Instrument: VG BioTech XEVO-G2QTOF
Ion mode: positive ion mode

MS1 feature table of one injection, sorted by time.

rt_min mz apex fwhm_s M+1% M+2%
3.48 382.097 3.1e2 1 - -
3.49 224.068 5.4e2 1 - -
3.49 219.058 3.3e2 1 - -
3.49 175.038 3.5e2 2 - -
3.49 226.078 3.4e2 1 - -
3.49 239.066 3.4e2 0 - -
3.49 383.125 2.6e2 1 - -
3.49 130.963 3.7e2 1 - -
3.50 177.080 4.0e2 2 - -
3.50 440.048 2.9e2 1 - -
3.50 479.078 2.6e2 1 - -
3.50 239.070 4.4e2 1 - -
3.50 161.082 3.8e2 2 - -
3.50 386.119 2.7e2 1 - -
3.51 219.062 4.2e2 2 - -
3.51 171.992 2.7e2 1 - -
3.51 177.053 4.0e2 1 - -
3.51 343.121 2.8e2 1 - -
3.51 452.028 2.6e2 1 - -
3.51 611.152 3.1e2 2 - -
3.51 111.023 3.3e2 1 - -
3.52 355.114 5.0e2 1 - -
3.52 238.079 3.4e2 0 - -
3.52 158.003 3.9e2 2 - -
3.52 373.131 4.1e2 2 - -
3.52 355.122 5.9e2 1 - -
3.52 699.125 3.1e2 1 - -
3.53 698.636 6.1e2 3 - -
3.54 1181.295 4.5e2 1 - -
3.54 112.018 3.3e2 2 - -
3.54 130.967 4.1e2 4 - -
3.54 757.216 3.3e2 1 - -
3.55 1375.357 3.1e2 4 - -
3.55 215.073 2.9e2 2 - -
3.55 1181.309 5.0e2 2 88 -
3.55 161.132 4.1e2 1 - -
3.55 440.116 3.2e2 2 - -
3.55 387.204 4.7e2 2 - -
3.55 699.639 4.3e2 2 - -
3.55 409.184 3.4e2 1 33 -
3.55 160.079 3.4e2 1 - -
3.55 426.163 2.9e2 1 - -
3.55 1342.337 2.6e2 1 - -
3.55 191.142 6.0e2 3 - -
3.55 189.128 5.9e2 2 - -
3.55 149.097 5.1e2 2 - -
3.56 225.150 6.3e2 1 - -
3.56 399.119 4.9e2 1 - -
3.56 699.137 6.4e2 1 - -
3.56 1181.291 4.6e2 1 - -
3.56 163.111 4.0e2 2 - -
3.57 209.156 6.2e2 1 17 -
3.57 237.073 4.5e2 1 - -
3.57 1373.345 3.1e2 3 - -
3.57 111.018 4.0e2 1 - -
3.57 1181.284 2.7e2 1 - -
3.58 699.154 2.7e2 1 50 -
3.58 471.147 4.0e2 1 - -
3.59 1373.371 4.9e2 1 61 -
3.59 1346.360 4.4e2 1 - -
3.59 340.113 6.2e2 1 17 -
3.59 130.970 3.8e2 1 - -
3.59 147.044 5.3e2 2 - -
3.59 1346.372 4.1e2 1 27 -
3.59 209.154 2.7e2 1 - -
3.60 340.108 4.8e2 1 - -
3.60 471.153 4.0e2 1 - -
3.60 1373.389 2.9e2 2 - -
3.60 158.004 4.8e2 2 - -
3.60 844.285 3.1e2 3 59 -
3.60 340.111 4.9e2 2 - -
3.60 648.200 4.6e2 3 - -
3.60 199.986 2.7e2 1 - -
3.61 865.222 3.0e2 1 - -
3.61 309.102 3.6e2 1 - -
3.61 485.150 2.9e2 2 - -
3.61 154.991 2.8e2 1 - -
3.61 647.182 3.8e2 1 - -
3.61 698.654 2.7e2 1 - -
3.62 209.152 2.8e2 1 - -
3.62 809.244 5.2e2 1 - -
3.62 208.069 3.3e2 1 - -
3.62 355.124 3.5e2 1 - -
3.63 197.117 3.2e2 1 - -
3.63 158.004 2.7e2 1 - -
3.63 1373.360 2.7e2 1 - -
3.63 182.983 3.0e2 2 - -
3.64 141.961 3.2e2 1 - -
3.64 112.019 2.8e2 1 - -
3.64 141.959 2.8e2 4 - -
3.65 335.167 4.3e2 1 - -
3.66 141.962 3.6e2 2 - -
3.66 158.003 3.3e2 3 - -
3.66 335.156 3.2e2 2 - -
3.67 191.144 5.7e2 3 - -
3.68 169.977 2.7e2 1 - -
3.68 130.966 4.1e2 1 - -
3.68 597.179 4.8e2 1 - -
3.68 175.151 2.9e2 1 - -
3.68 210.157 2.7e2 1 - -
3.69 597.166 4.1e2 2 - -
3.69 128.950 3.3e2 1 - -
3.69 175.147 3.3e2 2 - -
3.69 227.166 4.1e2 3 - -
3.69 130.969 4.0e2 1 - -
3.69 200.094 3.5e2 1 - -
3.70 597.173 4.3e2 2 - -
3.70 647.200 2.6e2 2 - -
3.70 321.093 4.3e2 1 - -
3.70 844.280 4.0e2 1 - -
3.70 200.090 3.3e2 2 - -
3.70 159.965 2.6e2 1 - -
3.70 104.034 4.1e2 1 - -
3.70 889.251 3.3e2 1 - -
3.70 110.017 3.5e2 1 - -
3.70 112.017 2.9e2 1 - -
3.70 171.152 2.8e2 1 - -
3.71 1343.336 3.0e2 1 69 41
3.71 147.044 2.8e2 1 - -
3.71 520.181 2.8e2 2 - -
3.71 209.156 5.7e2 1 - -
3.71 889.243 3.3e2 2 56 -
3.72 450.116 3.4e2 1 - -
3.72 154.989 3.0e2 3 - -
3.72 1361.354 3.5e2 3 - -
3.72 225.149 2.6e2 2 - -
3.73 207.071 3.2e2 1 - -
3.73 128.951 2.8e2 2 - -
3.73 162.055 5.3e2 2 - -
3.73 207.066 5.0e2 2 - -
3.73 112.019 3.0e2 1 - -
3.73 113.963 2.8e2 3 - -
3.74 158.003 4.7e2 1 - -
3.74 182.984 2.7e2 1 - -
3.74 141.961 2.9e2 3 - -
3.75 596.173 4.0e2 1 - -
3.75 159.044 3.3e2 1 - -
3.76 340.162 4.0e2 1 - -
3.76 207.136 3.9e2 1 - -
3.76 112.019 3.5e2 1 - -
3.76 111.024 3.2e2 1 - -
3.77 231.050 6.1e2 2 - -
3.77 596.170 2.7e2 0 - -
3.77 236.186 4.5e2 1 - -
3.77 127.039 5.9e2 2 - -
3.78 128.951 4.0e2 2 - -
3.78 647.203 2.8e2 2 - -
3.78 207.065 3.1e2 1 - -
3.79 199.991 3.1e2 0 - -
3.79 477.191 2.9e2 0 - -
3.79 159.969 2.7e2 2 - -
3.79 315.137 4.7e2 2 - -
3.80 207.067 3.9e2 1 - -
3.80 141.961 3.3e2 2 - -
3.80 112.020 2.7e2 1 - -
3.80 279.095 3.3e2 1 - -
3.81 975.245 5.7e2 3 - -
3.81 975.226 4.3e2 1 52 -
3.81 159.964 3.3e2 0 - -
3.82 110.024 3.4e2 1 - -
3.82 993.245 2.7e2 1 - -
3.82 976.246 2.8e2 2 - -
3.82 339.107 5.0e2 1 - -
3.84 111.023 5.3e2 1 - -
3.84 207.066 3.9e2 2 - -
3.84 141.957 3.1e2 1 - -
3.84 151.076 3.3e2 3 - -
3.84 182.984 3.1e2 1 - -
3.85 113.962 2.9e2 1 - -
3.85 128.951 2.9e2 1 - -
3.85 189.128 5.2e2 1 - -
3.85 158.003 4.8e2 2 - -
3.86 799.345 6.0e2 2 63 -
3.86 130.967 5.1e2 5 - -
3.86 189.131 4.5e2 1 - -
3.86 219.105 3.6e2 1 - -
3.86 318.141 3.2e2 1 - -
3.87 171.993 3.0e2 4 - -
3.87 339.108 3.6e2 1 - -
3.87 799.353 4.0e2 1 - -
3.88 112.019 4.8e2 1 - -
3.88 975.229 2.9e2 1 - -
3.88 207.136 2.9e2 1 - -
3.90 130.967 5.8e2 4 - -
3.90 111.023 3.7e2 0 - -
3.90 182.988 3.1e2 2 - -
3.91 159.962 2.6e2 1 - -
3.91 587.165 2.6e2 1 - -
3.92 113.964 3.0e2 1 - -
3.93 977.258 4.4e2 1 - -
3.93 171.991 3.3e2 1 - -
3.93 158.001 2.7e2 1 - -
3.94 141.959 3.9e2 5 - -
3.94 162.094 2.7e2 2 - -
3.94 199.989 3.7e2 1 - -
3.94 182.986 3.2e2 1 - -
3.95 159.966 3.6e2 1 - -
3.95 112.017 3.3e2 2 - -
3.97 130.966 5.6e2 3 - -
3.97 580.192 4.9e2 1 - -
3.97 159.965 3.1e2 1 - -
3.97 207.068 2.6e2 1 - -
3.98 182.986 3.1e2 2 - -
3.98 141.961 2.9e2 0 - -
3.98 340.113 2.9e2 0 - -
3.98 128.951 3.6e2 1 - -
3.99 321.106 3.8e2 1 - -
3.99 321.095 5.7e2 2 - -
3.99 123.082 2.6e2 1 - -
3.99 238.074 5.6e2 2 - -
3.99 440.107 3.8e2 0 - -
3.99 183.138 5.0e2 1 - -
3.99 434.114 3.8e2 1 - -
3.99 167.105 3.4e2 1 - -
4.00 149.097 3.6e2 1 - -
4.00 580.167 3.2e2 1 - -
4.00 340.117 2.9e2 1 - -
4.00 189.128 5.7e2 3 - -
4.00 400.124 5.4e2 2 - -
4.00 177.050 4.4e2 2 - -
4.00 991.227 2.8e2 1 - -
4.01 223.134 2.8e2 2 - -
4.01 440.114 3.7e2 2 - -
4.01 503.193 2.7e2 1 - -
4.01 425.155 2.7e2 2 - -
4.01 147.116 3.1e2 3 - -
4.02 208.142 4.5e2 2 - -
4.02 238.070 3.1e2 1 - -
4.02 1005.263 4.7e2 1 - -
4.02 1005.249 3.6e2 1 63 -
4.03 433.115 4.2e2 1 - -
4.03 182.984 4.0e2 1 - -
4.04 130.064 4.1e2 1 - -
4.05 219.104 5.7e2 1 - -
4.05 182.987 3.3e2 1 - -
4.06 112.018 3.7e2 2 - -
4.06 182.985 3.9e2 1 - -
4.07 339.107 3.7e2 2 - -
4.07 154.990 2.6e2 4 - -
4.08 113.963 2.7e2 1 - -
4.08 199.989 3.1e2 3 - -
4.09 182.985 3.9e2 3 - -
4.12 130.967 6.0e2 5 - -
4.12 647.192 4.4e2 2 - -
4.12 207.068 2.6e2 4 - -
4.12 231.053 3.1e2 1 - -
4.12 1215.309 5.2e2 2 56 -
4.12 374.149 2.7e2 2 - -
4.13 1377.357 5.2e2 1 58 29
4.13 175.148 3.5e2 2 - -
4.13 321.101 4.8e2 1 - -
4.13 623.032 4.5e2 0 - -
4.13 207.139 3.4e2 3 - -
4.13 128.951 3.1e2 6 - -
4.14 340.112 3.0e2 2 - -
4.14 1215.317 4.3e2 1 - -
4.14 158.003 4.1e2 4 - -
4.14 306.100 2.7e2 1 - -
4.14 1378.369 2.8e2 1 - -
4.15 1377.337 3.8e2 1 - -
4.15 321.100 3.8e2 1 - -
4.16 355.117 5.8e2 2 - -
4.16 199.986 2.6e2 0 - -
4.17 128.951 2.7e2 1 - -
4.17 112.018 5.8e2 7 - -
4.17 207.140 3.5e2 2 - -
4.17 112.020 3.2e2 1 - -
4.18 512.212 4.5e2 1 - -
4.19 182.985 4.1e2 3 - -
4.19 141.958 4.1e2 2 - -
4.19 155.070 3.5e2 1 - -
4.19 512.200 3.5e2 1 - -
4.19 154.991 3.1e2 2 - -
4.20 512.206 5.8e2 1 31 -
4.20 207.137 4.2e2 2 - -
4.20 457.111 3.3e2 1 42 -
4.20 128.949 3.3e2 1 - -
4.20 425.160 3.1e2 1 - -
4.20 339.106 3.8e2 2 - -
4.20 441.141 2.8e2 1 - -
4.20 355.119 4.8e2 1 25 -
4.20 158.003 3.4e2 1 - -
4.20 113.963 2.8e2 2 - -
4.20 199.989 2.7e2 4 - -
4.21 325.109 3.3e2 1 - -
4.21 353.173 5.0e2 1 - -
4.21 128.953 3.1e2 1 - -
4.22 112.020 3.3e2 0 - -
4.22 141.958 3.7e2 1 - -
4.23 392.042 5.5e2 2 - -
4.23 350.012 4.9e2 3 - -
4.23 386.152 2.7e2 1 - -
4.23 110.022 3.8e2 1 - -
4.23 395.010 3.7e2 0 - -
4.23 347.095 2.9e2 2 - -
4.23 436.035 4.6e2 2 - -
4.23 380.045 4.5e2 3 - -
4.23 1075.155 5.8e2 1 - -
4.23 1074.156 3.3e2 2 - -
4.23 171.149 2.6e2 1 - -
4.24 363.070 5.5e2 2 22 -
4.24 209.153 4.7e2 2 - -
4.24 734.084 2.8e2 3 - -
4.24 703.147 3.7e2 1 - -
4.24 186.958 3.4e2 1 - -
4.24 1075.189 5.4e2 2 - -
4.24 386.146 6.1e2 2 - -
4.24 355.065 2.7e2 2 - -
4.24 342.087 5.7e2 1 - -
4.24 383.114 5.2e2 3 - -
4.24 736.086 3.9e2 1 - -
4.24 545.132 3.8e2 1 - -
4.24 737.100 3.6e2 1 - -
4.24 704.156 3.2e2 1 - -
4.24 703.169 2.8e2 1 - -
4.24 1077.166 2.8e2 3 51 -
4.24 527.105 2.7e2 1 - -
4.24 141.957 2.7e2 1 - -
4.25 1074.178 3.2e2 1 - -
4.25 649.122 3.1e2 1 - -
4.25 513.106 5.3e2 2 - -
4.25 391.066 3.6e2 1 - -
4.25 1415.245 4.5e2 2 - -
4.25 518.139 3.8e2 2 - -
4.25 363.066 3.6e2 1 - -
4.25 703.152 3.2e2 1 - -
4.25 339.119 2.6e2 1 - -
4.25 331.121 5.8e2 3 - -
4.25 186.955 4.2e2 1 - -
4.26 381.051 3.1e2 1 - -
4.26 655.222 2.7e2 1 - -
4.26 355.068 2.7e2 1 - -
4.26 147.045 4.3e2 3 - -
4.26 1183.280 3.9e2 1 - -
4.26 735.074 3.2e2 1 - -
4.27 392.046 3.7e2 3 - -
4.27 1183.319 5.8e2 1 - -
4.27 231.065 3.9e2 1 - -
4.27 391.073 3.8e2 2 - -
4.27 373.076 2.8e2 2 - -
4.27 413.016 2.7e2 0 - -
4.27 323.084 5.3e2 1 - -
4.27 649.121 3.4e2 1 - -
4.28 436.043 2.8e2 1 - -
4.28 425.163 4.6e2 1 - -
4.28 441.137 5.7e2 2 25 -
4.28 441.148 4.3e2 1 - -
4.28 458.116 2.7e2 2 - -
4.28 379.093 6.0e2 1 - -
4.28 450.201 3.2e2 2 - -
4.28 179.069 3.2e2 1 - -
4.29 437.191 2.8e2 1 - -
4.29 147.049 2.7e2 1 - -
4.29 339.070 5.9e2 1 - -
4.29 158.003 3.7e2 3 - -
4.29 426.166 3.4e2 1 - -
4.29 573.274 5.6e2 1 - -
4.29 379.096 4.7e2 0 24 -
4.30 350.014 3.7e2 1 - -
4.30 279.094 2.7e2 1 - -
4.30 182.986 3.6e2 4 - -
4.30 231.979 2.7e2 1 - -
4.30 130.967 4.9e2 1 - -
4.30 469.191 4.6e2 1 - -
4.30 154.990 2.8e2 1 - -
4.30 719.113 3.4e2 1 - -
4.30 169.980 2.6e2 1 - -
4.31 698.187 3.5e2 1 46 -
4.31 363.071 6.3e2 1 - -
4.31 226.080 3.3e2 2 - -
4.31 473.202 2.7e2 2 - -
4.31 326.062 3.4e2 1 - -
4.31 207.139 4.6e2 3 - -
4.31 176.043 4.1e2 2 - -
4.31 698.199 3.5e2 1 - -
4.32 359.118 5.3e2 3 - -
4.32 1182.297 3.8e2 1 - -
4.32 436.029 5.6e2 4 - -
4.32 186.959 4.2e2 1 - -
4.32 734.086 3.6e2 2 - -
4.32 335.158 5.8e2 2 - -
4.32 679.150 4.7e2 3 - -
4.32 112.019 2.8e2 1 - -
4.32 381.047 3.6e2 2 - -
4.33 331.118 4.0e2 2 - -
4.33 347.097 2.6e2 1 - -
4.33 734.077 4.1e2 3 - -
4.33 363.073 4.2e2 1 - -
4.33 719.142 2.8e2 1 - -
4.33 372.131 4.8e2 2 37 -
4.33 163.039 3.0e2 1 - -
4.33 182.987 2.9e2 1 - -
4.33 513.100 2.9e2 1 - -
4.33 342.088 2.8e2 1 - -
4.33 183.970 2.7e2 1 - -
4.34 239.094 2.7e2 1 - -
4.34 436.024 4.6e2 1 - -
4.34 679.162 2.9e2 2 - -
4.34 469.174 2.7e2 1 - -
4.35 130.967 3.6e2 2 - -
